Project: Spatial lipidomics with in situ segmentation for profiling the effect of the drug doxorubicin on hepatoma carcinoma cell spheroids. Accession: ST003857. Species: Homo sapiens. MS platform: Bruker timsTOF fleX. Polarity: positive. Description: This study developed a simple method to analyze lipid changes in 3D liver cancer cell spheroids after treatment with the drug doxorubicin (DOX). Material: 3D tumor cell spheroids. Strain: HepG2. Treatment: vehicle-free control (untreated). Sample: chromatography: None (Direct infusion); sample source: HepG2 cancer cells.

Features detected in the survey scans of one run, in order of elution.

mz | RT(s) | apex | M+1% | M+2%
433.233 | 865 | 3.7e3 | 31 | -
333.014 | 865 | 3.5e3 | 19 | -
382.821 | 865 | 1.0e4 | - | -
496.716 | 865 | 9.4e3 | - | -
381.813 | 865 | 6.0e3 | - | -
760.575 | 865 | 6.0e3 | 49 | 15
239.103 | 865 | 3.9e3 | - | -
261.084 | 866 | 6.1e3 | 13 | 6
273.036 | 866 | 1.4e4 | 14 | 3
301.067 | 866 | 4.1e3 | 15 | -
395.111 | 867 | 2.0e4 | - | -
283.064 | 867 | 5.3e3 | - | -
457.014 | 868 | 8.0e3 | - | -
760.576 | 868 | 1.0e4 | 47 | -
732.545 | 868 | 9.0e3 | 44 | -
283.057 | 868 | 6.9e3 | 23 | -
786.591 | 868 | 5.1e3 | 47 | -
758.560 | 868 | 4.4e3 | - | -
706.529 | 868 | 4.3e3 | - | -
782.558 | 868 | 5.1e3 | 41 | -
361.968 | 869 | 3.6e3 | - | -
184.070 | 870 | 1.0e4 | 8 | -
760.575 | 870 | 4.6e3 | 42 | 17
732.544 | 870 | 3.8e3 | 42 | -
273.036 | 870 | 1.1e4 | 15 | -
283.057 | 870 | 4.0e3 | 30 | 8
261.084 | 871 | 4.8e3 | - | -
273.036 | 871 | 1.2e4 | 14 | -
395.111 | 872 | 1.8e4 | 14 | 3
283.065 | 872 | 4.2e3 | - | -
527.151 | 872 | 3.7e3 | 18 | -
760.576 | 872 | 8.4e3 | 51 | -
732.545 | 872 | 7.2e3 | 41 | -
786.591 | 872 | 4.5e3 | 47 | -
758.560 | 872 | 3.7e3 | 42 | -
184.070 | 873 | 1.5e4 | 8 | 2
283.057 | 873 | 5.2e3 | - | -
706.529 | 873 | 3.8e3 | 40 | 11
333.014 | 873 | 3.6e3 | 17 | 11
273.036 | 873 | 9.2e3 | 19 | -
261.084 | 875 | 5.6e3 | - | -
283.065 | 875 | 4.5e3 | - | -
184.070 | 875 | 8.4e3 | - | -
395.111 | 876 | 1.7e4 | 15 | -
527.152 | 876 | 3.5e3 | 24 | 7
457.014 | 876 | 5.0e3 | - | -
367.106 | 876 | 4.4e3 | - | -
239.103 | 876 | 3.8e3 | - | -
273.036 | 876 | 1.1e4 | 17 | -
760.575 | 876 | 9.5e3 | 44 | 12
732.545 | 876 | 8.7e3 | 45 | 20
758.560 | 876 | 4.3e3 | 38 | -
706.529 | 876 | 4.2e3 | 40 | 8
333.014 | 876 | 3.5e3 | 17 | -
184.070 | 876 | 1.4e4 | 7 | 3
786.591 | 876 | 4.5e3 | 43 | -
782.558 | 876 | 3.9e3 | 47 | 25
283.057 | 876 | 6.0e3 | - | -
184.070 | 878 | 1.0e4 | 6 | -
273.036 | 878 | 6.3e3 | 16 | -
760.576 | 878 | 4.4e3 | 48 | 12
283.057 | 878 | 4.4e3 | 30 | -
732.545 | 878 | 3.8e3 | 42 | -
395.111 | 879 | 1.7e4 | - | -
273.036 | 880 | 1.9e4 | 17 | -
184.070 | 880 | 1.2e4 | 9 | -
361.967 | 880 | 4.9e3 | - | -
357.973 | 880 | 4.3e3 | 29 | -
283.057 | 880 | 7.5e3 | - | -
457.014 | 880 | 1.3e4 | - | -
184.070 | 880 | 1.1e4 | - | -
294.963 | 880 | 4.8e3 | - | -
760.576 | 881 | 4.6e3 | 45 | -
732.544 | 881 | 4.3e3 | - | -
273.036 | 882 | 1.1e4 | - | -
301.067 | 882 | 5.8e3 | 20 | -
283.057 | 882 | 5.4e3 | - | -
760.575 | 882 | 4.2e3 | - | -
732.545 | 882 | 4.0e3 | 41 | 29
184.070 | 883 | 1.7e4 | - | -
273.036 | 883 | 1.4e4 | 16 | -
361.967 | 883 | 3.6e3 | - | -
203.049 | 883 | 3.7e3 | - | -
283.065 | 883 | 4.9e3 | - | -
273.036 | 884 | 7.8e3 | - | -
273.036 | 885 | 1.5e4 | 17 | 2
283.057 | 885 | 7.4e3 | 27 | -
333.014 | 885 | 3.6e3 | 16 | 4
301.067 | 885 | 3.6e3 | 20 | -
760.576 | 885 | 5.6e3 | 44 | -
184.070 | 885 | 1.3e4 | 7 | 2
732.545 | 885 | 4.6e3 | 44 | 29
273.036 | 887 | 1.3e4 | 19 | -
361.968 | 887 | 3.5e3 | 39 | 9
457.014 | 888 | 4.2e3 | - | -
760.576 | 888 | 5.0e3 | - | -
732.545 | 888 | 4.3e3 | 40 | -
273.036 | 888 | 1.3e4 | - | -
283.057 | 888 | 5.8e3 | 31 | -
433.234 | 888 | 4.2e3 | 28 | 11
333.014 | 888 | 3.8e3 | 17 | -
361.967 | 888 | 3.6e3 | 35 | -
184.070 | 888 | 1.3e4 | 8 | 2
395.111 | 889 | 1.9e4 | - | -
261.084 | 889 | 6.5e3 | - | -
365.125 | 889 | 4.1e3 | - | -
283.057 | 889 | 5.8e3 | 27 | -
273.036 | 889 | 9.5e3 | 18 | -
361.967 | 889 | 3.9e3 | 33 | -
